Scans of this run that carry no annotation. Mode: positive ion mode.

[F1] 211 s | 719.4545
M/Z|INTENSITY
111.0432|147
133.0863|620
155.0695|143
177.1099|263
287.1425|150
305.1543|150
343.1003|466
349.1835|196
525.2808|271
569.3181|248
708.4149|192
708.9155|177
710.4009|147
710.8959|147
716.4338|1000
716.9370|869
717.4404|361
717.9428|256

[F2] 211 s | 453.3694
M/Z|INTENSITY
100.1123|329
110.0593|183
128.0706|280
182.1530|274
210.1495|604
213.1758|720
226.1916|262
227.1715|317
239.1511|165
305.6882|177
326.2851|329
336.2280|232
343.3045|1000
344.3166|317
435.3325|232
450.2953|207
451.2384|256
451.2665|311

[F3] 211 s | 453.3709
M/Z|INTENSITY
100.1137|270
182.1557|621
190.1414|261
210.1492|721
211.1544|288
226.1946|414
227.1765|387
327.2804|270
343.8105|243
344.3021|405
391.2187|351
435.1604|324
435.2242|441
435.2849|315
444.3450|369
450.3160|261
451.2121|360
451.2693|1000

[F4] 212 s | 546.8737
M/Z|INTENSITY
174.0693|480
254.1375|500
265.1612|700
295.6891|740
297.2311|600
337.1049|600
361.7407|480
498.0357|560
508.9967|520
526.9959|1000
536.5137|520
537.8408|500
538.3336|720
538.9757|520
539.3035|540
541.8553|720
544.3091|680
545.2943|620

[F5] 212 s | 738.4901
M/Z|INTENSITY
133.0858|1000
177.1085|307
199.0939|316
239.1495|281
283.1773|360
305.1493|368
331.1710|386
349.1845|421
391.2008|272
409.2174|281
437.2358|430
481.2575|316
657.3836|263
696.2349|316
729.9385|456
730.4329|658
732.4047|491
732.9110|316

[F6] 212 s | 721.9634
M/Z|INTENSITY
133.0861|271
141.1147|181
181.0500|250
222.1508|194
273.1104|174
290.1309|174
342.1389|174
364.2558|194
401.9760|201
507.2848|174
518.8763|174
527.1879|201
666.9915|187
691.7189|187
718.9130|687
719.4139|1000
719.9123|333
720.4219|292

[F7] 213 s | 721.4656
M/Z|INTENSITY
111.0405|394
122.0655|394
133.0808|561
155.0710|697
177.1136|606
195.1220|439
331.1699|515
367.2253|394
679.8587|500
686.4218|409
714.6198|394
717.5087|409
718.3936|530
718.4851|424
718.9149|1000
719.2458|394
719.4095|667
719.9146|682

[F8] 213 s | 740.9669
M/Z|INTENSITY
133.0860|205
135.0710|133
157.0829|181
217.1020|162
283.1811|167
393.2091|162
437.2367|214
485.2694|148
729.9268|148
730.9539|152
732.4114|233
733.0048|133
738.4489|981
738.9518|1000
739.2191|305
739.3148|157
739.3668|143
739.4500|410

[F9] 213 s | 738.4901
M/Z|INTENSITY
120.0749|261
133.0870|1000
142.0871|330
177.1147|386
181.0497|261
199.1007|443
305.1600|386
316.0886|375
349.1755|341
368.0869|284
393.2161|602
481.2596|489
487.2905|421
525.2856|500
679.3819|284
719.3045|295
730.9363|330
731.9972|273

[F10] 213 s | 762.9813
M/Z|INTENSITY
133.0866|237
139.0816|129
181.0504|294
208.1204|134
225.1080|139
303.0798|155
343.0987|211
393.2169|170
401.1542|227
623.8975|134
692.1582|134
751.9506|170
752.4410|139
752.9510|150
760.4627|1000
760.6135|134
760.9599|763
761.4647|345

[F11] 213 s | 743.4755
M/Z|INTENSITY
129.0986|160
133.0856|216
177.1113|155
305.1541|201
325.1018|175
375.2235|170
481.2548|175
525.2873|258
530.6309|170
569.3033|258
696.8843|144
732.4197|273
732.9119|160
739.9460|139
740.2145|314
740.9269|1000
741.4249|788
741.9321|577

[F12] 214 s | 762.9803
M/Z|INTENSITY
137.0538|103
181.0480|221
208.0945|103
247.1047|157
331.1759|107
343.1019|210
349.1785|111
383.1502|130
401.1539|122
403.1606|107
407.1985|103
451.2784|107
537.3106|115
752.4525|187
754.9232|153
760.4578|1000
760.9589|473
761.4687|252

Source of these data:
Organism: Homo sapiens
Acquired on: maXis
Run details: material: skin swab
Project: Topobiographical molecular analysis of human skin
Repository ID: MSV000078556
